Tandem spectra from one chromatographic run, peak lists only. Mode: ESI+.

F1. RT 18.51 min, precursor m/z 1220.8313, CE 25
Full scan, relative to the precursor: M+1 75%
259.1678 [1.000]
1129.8726 [0.322]
937.6832 [0.152]
886.7526 [0.148]
969.6922 [0.142]
611.6858 [0.141]
1187.6218 [0.134]
107.0072 [0.134]
570.1651 [0.128]
469.0557 [0.125]

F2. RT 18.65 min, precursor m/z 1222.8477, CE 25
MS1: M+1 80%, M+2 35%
1222.8457 [1.000]
135.8713 [0.051]
563.2270 [0.048]
731.4093 [0.044]
1219.7365 [0.037]
729.2831 [0.030]
259.1681 [0.030]
675.3556 [0.028]
619.2871 [0.027]
787.4724 [0.022]

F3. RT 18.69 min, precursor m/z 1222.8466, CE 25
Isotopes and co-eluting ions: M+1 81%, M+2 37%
1222.8463 [1.000]
135.8714 [0.046]
731.4138 [0.039]
729.2855 [0.036]
563.2269 [0.035]
675.3618 [0.027]
619.2952 [0.026]
1129.9198 [0.023]
785.3427 [0.022]
1219.7543 [0.022]

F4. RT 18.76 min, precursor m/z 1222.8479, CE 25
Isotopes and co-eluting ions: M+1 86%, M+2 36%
1222.8458 [1.000]
135.8716 [0.051]
1129.8882 [0.034]
563.2258 [0.034]
729.2899 [0.034]
675.3488 [0.033]
785.3641 [0.025]
259.1677 [0.023]
1203.0878 [0.020]
310.3357 [0.020]

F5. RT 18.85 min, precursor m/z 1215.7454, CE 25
1215.7445 [1.000]
864.1671 [0.046]
1016.0942 [0.045]
360.3419 [0.040]
643.3486 [0.039]
398.0959 [0.038]
435.9622 [0.036]
352.2905 [0.035]
218.7906 [0.035]
440.3636 [0.034]

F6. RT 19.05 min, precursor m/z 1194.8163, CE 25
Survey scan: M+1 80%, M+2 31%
563.2252 [1.000]
731.4128 [0.971]
675.3463 [0.807]
729.2855 [0.721]
619.2891 [0.542]
785.3530 [0.535]
841.4170 [0.365]
787.4711 [0.313]
1129.9404 [0.307]
843.5381 [0.290]

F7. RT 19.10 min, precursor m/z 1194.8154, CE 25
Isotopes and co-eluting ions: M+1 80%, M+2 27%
729.2888 [1.000]
731.4140 [0.896]
563.2239 [0.758]
619.2897 [0.742]
675.3472 [0.572]
785.3488 [0.491]
841.4008 [0.397]
899.6116 [0.356]
1106.7153 [0.333]
1194.8236 [0.305]

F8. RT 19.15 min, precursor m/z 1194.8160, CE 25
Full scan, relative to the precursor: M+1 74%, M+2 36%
731.4113 [1.000]
563.2223 [0.817]
729.2868 [0.814]
675.3498 [0.741]
785.3524 [0.701]
619.2859 [0.660]
1129.8798 [0.611]
841.4226 [0.593]
1106.6414 [0.388]
116.0597 [0.311]

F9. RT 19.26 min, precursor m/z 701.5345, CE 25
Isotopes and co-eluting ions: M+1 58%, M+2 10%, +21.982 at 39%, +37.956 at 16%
701.5338 [1.000]
305.2471 [0.957]
379.2842 [0.273]
306.2509 [0.137]
380.2842 [0.039]

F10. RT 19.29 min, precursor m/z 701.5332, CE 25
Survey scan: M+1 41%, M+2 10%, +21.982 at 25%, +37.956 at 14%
701.5327 [1.000]
305.2467 [0.929]
379.2832 [0.252]
306.2493 [0.106]

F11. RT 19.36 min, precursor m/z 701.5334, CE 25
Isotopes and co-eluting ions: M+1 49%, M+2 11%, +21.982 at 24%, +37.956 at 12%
701.5334 [1.000]
305.2471 [0.878]
379.2843 [0.252]
306.2503 [0.109]
380.2851 [0.045]

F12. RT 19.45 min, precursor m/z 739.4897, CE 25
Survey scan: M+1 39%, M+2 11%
739.4918 [1.000]
317.0803 [0.480]
376.8193 [0.449]
313.3504 [0.446]
391.0166 [0.441]
416.4445 [0.430]
291.8331 [0.428]
107.9807 [0.427]
603.0604 [0.425]
130.9574 [0.387]

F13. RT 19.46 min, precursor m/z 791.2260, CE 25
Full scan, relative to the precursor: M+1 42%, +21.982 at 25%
791.2205 [1.000]
121.0277 [0.795]
213.0534 [0.595]
789.2142 [0.319]
678.6528 [0.184]
362.7697 [0.180]
718.4528 [0.164]
388.2131 [0.161]
552.5776 [0.158]
572.3495 [0.155]

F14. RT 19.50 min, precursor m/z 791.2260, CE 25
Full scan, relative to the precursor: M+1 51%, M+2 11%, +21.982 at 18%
791.2270 [1.000]
121.0279 [0.951]
213.0539 [0.571]
789.2062 [0.347]
476.9150 [0.183]
136.9627 [0.173]
118.0332 [0.170]
568.1488 [0.157]
564.8437 [0.152]
260.1724 [0.145]

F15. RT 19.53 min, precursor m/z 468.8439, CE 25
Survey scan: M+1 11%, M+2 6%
260.2282 [1.000]
277.9374 [0.979]
204.0072 [0.911]
465.6915 [0.896]
114.8541 [0.854]
330.1071 [0.790]

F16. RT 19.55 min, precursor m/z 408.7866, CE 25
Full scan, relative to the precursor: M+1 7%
126.5720 [1.000]
365.2131 [0.851]
153.7953 [0.807]
231.3433 [0.798]
164.9634 [0.778]
163.2625 [0.767]
193.4118 [0.751]
122.3824 [0.697]

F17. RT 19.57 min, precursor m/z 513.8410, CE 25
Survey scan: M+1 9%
209.9019 [1.000]
215.1259 [0.960]
138.9990 [0.916]
416.0674 [0.855]
169.0622 [0.784]

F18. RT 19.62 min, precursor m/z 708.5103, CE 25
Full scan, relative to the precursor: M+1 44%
663.4521 [1.000]
607.3898 [0.527]
551.3273 [0.518]
495.2650 [0.393]
708.5099 [0.219]

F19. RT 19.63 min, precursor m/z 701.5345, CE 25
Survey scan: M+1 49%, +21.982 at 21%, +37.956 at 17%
701.5356 [1.000]
305.2472 [0.845]
310.0998 [0.175]
474.2371 [0.160]
497.3731 [0.149]
127.9126 [0.141]
222.9139 [0.139]

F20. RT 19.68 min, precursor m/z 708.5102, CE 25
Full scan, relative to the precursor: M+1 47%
663.4526 [1.000]
607.3903 [0.604]
551.3280 [0.517]
495.2652 [0.357]
708.5107 [0.177]

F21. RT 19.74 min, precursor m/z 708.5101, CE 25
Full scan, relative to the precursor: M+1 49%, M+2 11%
663.4523 [1.000]
607.3899 [0.537]
551.3276 [0.426]
495.2651 [0.273]
708.5101 [0.217]

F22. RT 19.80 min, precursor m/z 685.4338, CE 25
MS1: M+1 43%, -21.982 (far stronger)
685.4344 [1.000]
685.1429 [0.006]
685.2475 [0.006]
685.7310 [0.005]
685.2051 [0.005]

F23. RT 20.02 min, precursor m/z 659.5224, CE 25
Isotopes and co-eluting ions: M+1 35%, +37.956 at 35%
659.5211 [1.000]
291.2301 [0.275]
351.2878 [0.211]
365.2698 [0.175]
478.9264 [0.127]
289.2056 [0.122]
109.8744 [0.119]
359.2650 [0.112]
370.7446 [0.110]
147.0959 [0.095]

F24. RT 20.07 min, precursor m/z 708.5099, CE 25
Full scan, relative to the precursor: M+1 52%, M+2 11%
663.4514 [1.000]
607.3893 [0.596]
551.3272 [0.510]
495.2647 [0.314]
708.5114 [0.172]

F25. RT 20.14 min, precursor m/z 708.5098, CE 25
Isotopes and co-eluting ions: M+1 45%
663.4512 [1.000]
607.3876 [0.590]
551.3282 [0.418]
495.2639 [0.305]
708.5128 [0.222]

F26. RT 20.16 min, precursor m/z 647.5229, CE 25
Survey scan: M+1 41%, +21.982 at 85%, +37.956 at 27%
647.5203 [1.000]
291.2308 [0.965]
339.2888 [0.503]
365.2703 [0.335]
347.2576 [0.159]
495.2352 [0.124]
113.8757 [0.108]
554.4084 [0.096]
390.9107 [0.096]
289.2052 [0.090]

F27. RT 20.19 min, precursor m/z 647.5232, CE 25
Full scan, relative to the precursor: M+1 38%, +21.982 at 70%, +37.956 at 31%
647.5239 [1.000]
291.2314 [0.990]
339.2890 [0.769]
365.2694 [0.426]
479.8728 [0.158]
117.9350 [0.153]
302.1503 [0.149]
193.9443 [0.147]
382.2259 [0.146]
240.9529 [0.145]

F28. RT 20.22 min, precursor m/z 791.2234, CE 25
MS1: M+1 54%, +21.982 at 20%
791.2241 [1.000]
121.0276 [0.879]
213.0536 [0.596]
789.2020 [0.348]
697.1844 [0.246]
691.2895 [0.163]
274.2321 [0.159]
246.8553 [0.143]
766.1703 [0.139]
277.1587 [0.137]

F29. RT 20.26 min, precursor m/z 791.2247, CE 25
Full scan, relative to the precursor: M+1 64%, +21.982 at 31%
791.2256 [1.000]
121.0277 [0.954]
213.0535 [0.591]
789.2089 [0.219]
132.1295 [0.141]
339.3959 [0.132]
104.8748 [0.126]
433.9773 [0.121]
497.4347 [0.116]
332.2991 [0.115]

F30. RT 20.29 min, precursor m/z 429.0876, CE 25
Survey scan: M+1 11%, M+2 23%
359.0281 [1.000]
429.0874 [0.784]
427.3593 [0.210]
376.7635 [0.201]
223.9558 [0.196]
272.8714 [0.195]
232.8177 [0.194]
339.4026 [0.189]
112.9726 [0.180]
303.9325 [0.177]

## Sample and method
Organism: Hevea collina
Mass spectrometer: Thermo LTQ XL
Method: positive mode, reversed phase C18
Material: latex
Run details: species: H. collina; chromatography: Reversed phase; CERI L-column3 C18 Metal-Free column (100 x 2mm, 2µm); sample source: Latex
Title: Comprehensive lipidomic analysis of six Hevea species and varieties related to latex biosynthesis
